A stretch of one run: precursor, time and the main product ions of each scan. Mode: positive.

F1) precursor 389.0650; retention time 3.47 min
	389.0644 (5)
	371.0547 (18)
	195.0361 (100)
	134.9789 (5)
	116.9687 (36)

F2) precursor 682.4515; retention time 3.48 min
	682.4474 (100)
	487.9764 (12)

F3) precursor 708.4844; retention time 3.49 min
	708.4786 (100)
	184.0741 (22)

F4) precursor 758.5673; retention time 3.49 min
	758.5693 (100)
	184.0714 (23)

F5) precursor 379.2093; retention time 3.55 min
	379.2046 (52)
	319.0152 (7)
	261.1519 (8)
	256.9800 (6)
	253.1558 (4)
	249.0865 (12)
	249.0750 (4)
	214.9547 (31)
	195.0406 (16)
	149.0233 (100)
	116.9720 (4)
	113.1344 (10)
	101.0592 (17)
	57.0832 (13)

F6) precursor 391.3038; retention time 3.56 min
	373.0533 (9)
	330.0114 (3)
	279.1589 (14)
	261.1451 (4)
	197.0437 (9)
	196.0414 (7)
	195.0389 (20)
	167.0337 (22)
	149.0237 (100)
	117.9720 (3)
	116.9676 (5)
	57.0747 (7)

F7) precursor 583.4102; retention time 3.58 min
	583.4123 (39)
	565.4103 (4)
	565.3975 (9)
	565.0850 (41)
	389.0605 (49)
	371.0529 (72)
	329.0230 (8)
	223.1494 (5)
	195.0360 (100)
	116.9683 (6)

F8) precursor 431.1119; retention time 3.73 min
	431.1087 (16)
	237.0819 (100)
	195.0360 (60)
	177.0253 (4)
	134.9782 (7)
	116.9708 (13)

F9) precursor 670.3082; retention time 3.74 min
	653.2991 (78)
	653.2745 (100)
	597.2383 (24)
	597.2176 (5)

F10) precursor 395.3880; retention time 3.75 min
	395.3867 (100)
	377.3733 (46)
	255.2294 (17)
	251.2125 (13)
	232.9822 (16)
	201.0415 (98)
	135.1142 (3)
	125.1293 (6)
	111.1152 (6)
	98.9395 (16)
	69.0746 (9)

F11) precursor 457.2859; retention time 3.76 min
	457.2857 (98)
	401.2428 (15)
	401.2256 (100)
	397.0812 (3)
	396.9899 (32)
	345.1642 (60)
	337.2378 (12)
	289.0997 (17)

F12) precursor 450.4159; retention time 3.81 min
	450.4120 (34)
	433.3860 (43)
	347.3153 (100)
	329.3180 (11)
	256.1660 (17)
	195.0605 (6)
	195.0347 (16)
	151.0973 (12)
	89.0619 (12)
	59.0638 (5)
	57.0727 (4)

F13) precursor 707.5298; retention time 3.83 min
	707.5337 (100)
	690.2964 (77)
	647.2087 (7)
	634.2334 (15)
	353.1822 (4)
	184.0726 (18)

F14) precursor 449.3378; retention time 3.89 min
	431.0170 (39)
	408.1357 (6)
	390.9862 (12)
	330.9340 (11)
	262.8423 (15)
	255.0080 (100)
	237.0875 (5)
	195.0430 (9)
	195.0341 (13)
	128.0885 (4)
	116.9711 (27)
	116.9648 (10)
	114.9506 (10)
	84.0840 (11)
	59.0649 (46)

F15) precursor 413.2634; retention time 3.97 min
	413.2610 (97)
	353.0372 (10)
	293.0036 (100)
	232.9841 (74)
	219.0261 (4)
	217.0199 (14)
	148.8859 (17)
	146.8743 (7)

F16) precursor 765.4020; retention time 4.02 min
	765.3988 (24)
	748.3721 (100)
	542.2043 (38)
	486.1417 (5)
	478.2395 (6)
	294.0911 (11)

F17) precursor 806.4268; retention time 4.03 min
	806.4276 (100)
	748.3774 (20)
	184.0720 (7)
	59.0652 (3)

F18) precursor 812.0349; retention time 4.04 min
	812.0410 (38)
	618.0031 (100)
	531.9012 (4)
	515.8980 (6)
	441.9902 (11)

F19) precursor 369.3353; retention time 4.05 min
	369.3405 (100)
	267.2691 (18)
	127.0886 (6)
	116.9661 (3)
	85.0686 (41)

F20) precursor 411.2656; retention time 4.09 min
	411.2656 (45)
	355.2057 (31)
	231.0786 (15)
	217.0182 (100)
	175.0164 (12)
	57.0696 (3)

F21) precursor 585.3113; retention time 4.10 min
	585.3149 (22)
	195.0363 (100)
	116.9684 (11)

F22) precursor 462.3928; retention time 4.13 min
	462.3871 (100)
	445.3714 (41)
	444.3785 (26)
	421.2194 (6)
	195.0384 (2)

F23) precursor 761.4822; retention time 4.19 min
	744.4749 (5)
	744.4489 (41)
	219.1977 (8)
	219.1743 (100)
	184.0752 (22)
	179.1026 (5)
	147.0827 (8)

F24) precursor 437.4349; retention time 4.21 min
	195.0360 (46)
	149.0251 (40)
	95.0895 (11)
	59.0637 (100)

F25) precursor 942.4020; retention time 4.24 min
	942.4012 (100)
	750.4525 (2)
	748.4136 (2)
	748.3680 (34)
	736.2401 (2)
	542.2148 (4)
	195.0361 (38)
	116.9682 (6)

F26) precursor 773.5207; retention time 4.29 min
	773.5283 (100)
	713.2426 (4)
	579.4549 (22)
	195.0360 (4)
	184.0720 (4)

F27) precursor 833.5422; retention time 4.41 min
	833.5402 (100)
	795.3942 (5)
	773.4916 (1)
	773.4661 (3)
	773.4386 (7)
	760.4672 (1)
	704.4045 (4)
	704.3747 (4)
	686.3851 (14)
	639.4174 (3)
	524.2841 (1)
	486.2215 (12)
	362.1696 (4)
	219.1765 (25)
	179.1062 (3)
	163.1097 (3)

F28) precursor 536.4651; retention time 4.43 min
	536.4631 (100)
	495.2684 (7)
	478.2229 (5)
	478.2026 (10)
	415.0186 (2)
	195.0338 (5)
	85.0432 (1)
	85.0326 (6)
	85.0261 (2)

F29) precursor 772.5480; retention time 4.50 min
	772.5438 (100)
	770.1296 (2)
	770.0670 (1)
	754.4868 (2)
	713.4333 (5)
	712.4978 (2)
	712.4169 (1)
	668.2816 (4)
	653.4258 (2)
	653.3880 (2)
	623.3969 (2)
	561.5071 (1)
	476.2570 (2)
	475.2563 (2)
	417.1852 (4)
	416.1882 (3)
	184.0732 (14)
	162.9478 (1)

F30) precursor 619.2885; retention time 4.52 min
	619.2931 (100)
	601.0212 (4)
	563.2297 (21)
	559.1929 (3)
	532.9104 (3)
	507.1691 (22)
	498.9040 (4)
	451.1020 (10)
	441.9935 (10)
	427.0100 (1)
	335.1744 (2)
	297.1196 (1)
	231.0603 (3)
	152.9900 (3)

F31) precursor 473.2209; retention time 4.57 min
	473.2217 (43)
	417.1591 (100)
	361.0968 (10)
	305.0348 (4)
	229.0018 (4)
	210.9926 (3)
	165.0311 (4)
	147.1169 (4)
	147.0204 (12)

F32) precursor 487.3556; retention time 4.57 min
	487.3568 (56)
	469.3447 (28)
	427.2560 (31)
	427.0084 (100)
	413.2818 (9)
	324.9076 (44)
	233.0035 (5)
	232.9816 (30)
	149.1306 (13)
	147.1173 (7)
	147.0192 (13)
	146.8740 (23)
	133.0945 (12)
	119.0940 (7)
	59.0630 (12)

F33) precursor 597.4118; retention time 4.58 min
	597.4139 (100)
	537.4606 (2)
	537.2056 (2)
	402.1948 (6)
	317.1786 (8)
	286.1387 (6)
	195.0312 (4)

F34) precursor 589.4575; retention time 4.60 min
	530.3666 (16)
	395.0708 (100)
	201.0417 (21)

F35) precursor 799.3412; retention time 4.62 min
	799.3462 (27)
	781.0695 (9)
	702.0475 (10)
	605.3052 (10)
	605.0833 (7)
	605.0692 (12)
	587.0536 (33)
	544.9954 (4)
	502.9675 (5)
	411.0435 (100)
	393.0333 (5)
	217.0180 (58)
	195.0368 (24)
	116.9669 (5)

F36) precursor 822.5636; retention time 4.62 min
	822.5588 (100)
	804.5493 (61)
	639.4956 (3)
	628.2861 (7)
	184.0725 (20)

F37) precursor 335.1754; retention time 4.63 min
	335.1794 (100)
	316.9764 (6)
	294.0110 (13)
	279.1102 (6)
	271.2062 (6)
	256.9651 (35)
	243.1897 (3)
	243.1787 (5)
	241.1603 (8)
	225.0732 (10)
	213.1711 (7)
	159.0792 (11)
	57.0695 (5)

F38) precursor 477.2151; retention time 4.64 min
	477.2136 (3)
	417.1594 (100)
	361.0975 (36)
	335.1769 (49)
	305.0349 (13)
	279.1114 (21)
	271.2033 (21)
	243.1730 (3)
	223.0515 (13)
	215.1406 (9)
	213.1614 (5)
	197.1373 (3)
	193.0431 (6)
	57.0720 (4)

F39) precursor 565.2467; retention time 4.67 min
	565.2485 (100)
	509.1841 (62)
	453.1210 (20)
	397.0591 (6)
	371.0546 (42)
	335.1753 (10)
	329.0096 (5)
	310.9953 (3)
	297.1273 (3)
	279.1146 (12)
	271.2050 (8)
	241.0648 (3)
	223.0526 (22)
	215.1447 (4)
	195.0354 (11)

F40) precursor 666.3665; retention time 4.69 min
	666.3675 (100)
	621.3091 (100)
	565.2449 (8)
	509.1846 (12)
	453.1218 (3)

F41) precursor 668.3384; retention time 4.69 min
	645.3270 (12)
	627.3190 (100)
	623.3175 (99)
	622.3118 (18)
	567.2556 (11)
	511.1951 (7)
	510.1859 (4)
	509.1860 (4)
	455.1311 (4)

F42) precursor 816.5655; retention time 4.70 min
	196.0394 (19)
	195.0362 (100)
	116.9685 (9)

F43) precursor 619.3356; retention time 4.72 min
	509.1851 (42)
	431.1284 (100)
	335.1822 (71)
	279.1174 (32)
	271.2097 (48)

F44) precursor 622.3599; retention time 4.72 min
	620.3454 (7)
	566.2507 (64)
	565.2473 (16)
	510.1888 (100)
	509.1850 (45)
	454.1264 (34)
	453.1227 (22)
	434.1574 (14)
	433.1541 (9)
	398.0644 (8)
	336.1812 (21)
	335.1775 (16)
	280.1183 (17)
	279.1149 (20)
	272.2094 (15)
	271.2060 (12)
	224.0554 (13)
	223.0521 (23)

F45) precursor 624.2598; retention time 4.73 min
	622.3157 (47)
	568.2559 (82)
	567.2553 (43)
	512.1937 (100)
	511.1894 (78)
	510.1870 (56)
	456.1329 (23)
	455.1254 (25)
	454.1294 (32)
	453.1270 (17)
	434.1584 (20)
	336.1794 (17)
	281.1224 (14)
	280.1178 (23)
	279.1170 (19)
	272.2098 (19)
	224.0551 (28)
	223.0530 (35)

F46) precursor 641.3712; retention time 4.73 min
	624.3192 (100)
	623.3168 (7)
	568.2563 (13)
	567.2573 (5)
	512.1923 (14)
	511.1920 (12)
	456.1315 (3)
	455.1306 (4)

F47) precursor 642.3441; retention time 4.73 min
	642.3350 (4)
	625.3754 (3)
	625.3214 (100)
	624.3504 (4)
	624.3195 (10)
	623.3397 (3)
	569.2581 (12)
	568.2578 (3)
	513.1990 (17)
	512.1917 (11)
	511.1966 (4)
	280.1206 (5)
	225.0562 (3)

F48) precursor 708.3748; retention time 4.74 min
	708.3773 (100)
	622.3334 (2)
	621.3080 (18)
	565.2463 (3)
	509.1956 (2)
	184.0705 (1)
	88.0777 (10)

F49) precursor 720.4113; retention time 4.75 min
	720.4152 (100)
	717.9901 (3)
	702.5636 (2)
	698.2816 (2)
	678.2570 (2)
	660.2662 (7)
	621.3066 (12)
	604.2100 (2)
	548.1514 (2)
	509.1802 (2)
	454.0865 (2)
	452.1505 (1)
	367.0953 (2)
	325.0873 (2)
	184.0722 (11)
	100.1136 (10)

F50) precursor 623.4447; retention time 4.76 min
	567.2533 (80)
	566.2504 (20)
	511.1913 (100)
	510.1881 (52)
	509.1841 (8)
	455.1290 (26)
	454.1259 (20)
	435.1592 (8)
	337.1829 (12)
	336.1807 (13)
	335.1773 (8)
	281.1212 (9)
	280.1184 (14)
	279.1148 (12)
	273.2116 (8)
	272.2092 (10)
	224.0557 (14)
	223.0523 (16)

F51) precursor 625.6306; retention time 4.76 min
	623.3175 (7)
	569.2582 (21)
	568.2578 (8)
	565.2482 (100)
	513.1973 (19)
	512.1945 (14)
	511.1927 (6)
	509.1851 (34)
	456.1317 (5)
	455.1304 (5)
	453.1204 (9)
	335.1772 (9)
	281.1221 (4)
	279.1125 (6)
	271.2069 (4)
	225.0566 (3)
	224.0555 (4)
	223.0523 (10)

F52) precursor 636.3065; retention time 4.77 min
	621.3218 (34)
	621.2953 (46)
	621.2614 (10)
	619.3125 (46)
	619.2975 (24)
	618.0502 (15)
	618.0059 (100)
	565.2531 (9)
	441.9858 (100)
	339.8825 (6)
	337.1581 (14)
	215.1438 (6)

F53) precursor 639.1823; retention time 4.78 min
	622.3121 (100)
	621.3086 (52)
	566.2490 (16)
	565.2453 (13)
	510.1873 (16)
	509.1837 (15)
	454.1272 (4)
	453.1210 (5)
	335.1786 (4)
	279.1140 (3)
	223.0519 (4)

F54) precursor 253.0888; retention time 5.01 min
	253.0906 (9)
	195.0364 (100)
	134.9783 (6)
	116.9689 (72)
	114.9533 (4)
	59.0644 (40)

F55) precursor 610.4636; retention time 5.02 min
	592.4653 (10)
	431.3882 (100)
	416.2156 (16)
	371.0563 (13)
	355.0721 (14)
	266.9977 (6)
	195.0344 (5)
	184.0906 (4)
	165.0902 (33)

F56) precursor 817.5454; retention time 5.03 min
	817.5459 (100)
	800.5156 (17)
	757.5227 (2)
	744.4595 (23)
	688.3950 (40)
	632.3319 (14)
	582.3563 (8)
	576.2671 (5)
	526.2903 (10)
	470.2303 (12)
	364.1883 (6)
	346.1740 (2)
	308.1269 (3)
	219.1748 (33)
	196.0383 (2)
	195.0367 (3)
	179.1065 (8)
	163.1111 (7)

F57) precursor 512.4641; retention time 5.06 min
	512.4638 (100)
	453.3795 (17)
	85.0297 (4)

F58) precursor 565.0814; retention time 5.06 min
	565.0837 (7)
	371.0536 (100)
	353.0412 (4)
	329.0060 (15)
	310.9994 (8)
	195.0347 (20)

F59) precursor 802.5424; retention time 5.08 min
	784.5845 (100)
	697.5287 (21)
	632.4254 (3)
	608.4677 (36)
	514.4523 (5)
	503.3078 (3)
	444.2188 (4)
	356.9757 (5)
	184.0726 (44)

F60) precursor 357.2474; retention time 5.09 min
	357.2485 (100)
	348.2422 (79)
	222.0209 (14)
	162.9475 (53)
	118.9213 (4)

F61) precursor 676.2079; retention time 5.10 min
	658.5344 (4)
	185.0758 (4)
	184.0733 (100)
	124.9994 (7)

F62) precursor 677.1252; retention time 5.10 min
	658.5406 (4)
	185.0767 (22)
	184.0732 (100)
	125.0004 (5)

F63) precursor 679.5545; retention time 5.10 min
	679.5566 (100)
	677.3798 (2)
	676.5485 (1)
	187.0804 (6)
	186.0751 (15)
	185.0758 (13)
	184.0740 (20)
	124.9967 (2)
	59.0718 (1)
	59.0629 (6)

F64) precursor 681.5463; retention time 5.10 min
	681.5494 (100)
	639.3191 (6)
	622.4789 (37)
	621.3101 (29)
	565.2455 (7)
	509.1879 (10)
	498.4817 (27)
	474.4707 (9)
	468.4671 (9)
	453.1151 (3)
	433.1584 (2)
	397.0556 (1)
	335.1859 (1)
	305.1704 (1)
	279.1096 (3)
	243.2050 (1)

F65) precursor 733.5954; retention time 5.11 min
	733.5927 (13)
	675.5397 (100)
	673.3748 (3)
	184.0738 (38)

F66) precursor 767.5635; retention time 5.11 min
	767.5686 (100)
	699.5513 (1)
	584.5004 (3)
	515.4597 (1)
	309.2938 (2)
	184.0913 (3)
	184.0730 (23)

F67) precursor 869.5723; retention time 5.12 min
	869.5840 (13)
	675.5419 (100)
	184.0733 (28)

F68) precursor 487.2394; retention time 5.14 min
	487.2389 (33)
	445.0311 (5)
	427.0125 (64)
	417.1596 (100)
	361.0976 (13)
	324.9063 (12)
	305.0343 (8)
	232.9834 (14)
	229.0027 (4)
	165.0329 (4)
	148.8900 (5)
	147.1172 (4)
	147.0211 (11)
	146.8733 (6)

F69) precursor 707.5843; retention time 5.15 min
	689.3718 (3)
	513.4715 (5)
	185.0795 (14)
	184.0739 (100)

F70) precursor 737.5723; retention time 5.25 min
	737.5780 (100)
	723.5433 (3)
	679.5031 (3)
	664.4706 (19)
	540.4724 (28)
	500.4879 (3)
	184.0736 (52)

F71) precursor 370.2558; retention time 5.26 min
	370.2570 (100)
	361.2786 (2)
	361.2525 (17)
	264.2695 (5)
	262.2726 (2)
	262.2524 (16)
	261.1544 (3)
	222.0153 (6)
	166.0611 (6)
	162.9479 (41)
	147.1185 (3)
	136.9365 (2)
	118.9214 (7)

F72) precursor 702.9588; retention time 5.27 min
	185.0767 (17)
	184.0740 (100)
	125.0005 (5)

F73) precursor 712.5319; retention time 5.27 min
	712.5339 (100)
	701.5587 (9)
	683.0104 (8)
	518.4923 (13)
	500.4875 (9)
	280.2569 (2)
	262.2520 (2)
	185.0782 (11)
	184.0734 (50)
	125.0024 (6)

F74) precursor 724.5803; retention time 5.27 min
	665.4728 (100)
	664.4722 (11)
	541.4783 (77)
	540.4742 (14)
	146.9829 (3)

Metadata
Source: Homo sapiens
Method: QTOF positive mode
Material: plasma
Title: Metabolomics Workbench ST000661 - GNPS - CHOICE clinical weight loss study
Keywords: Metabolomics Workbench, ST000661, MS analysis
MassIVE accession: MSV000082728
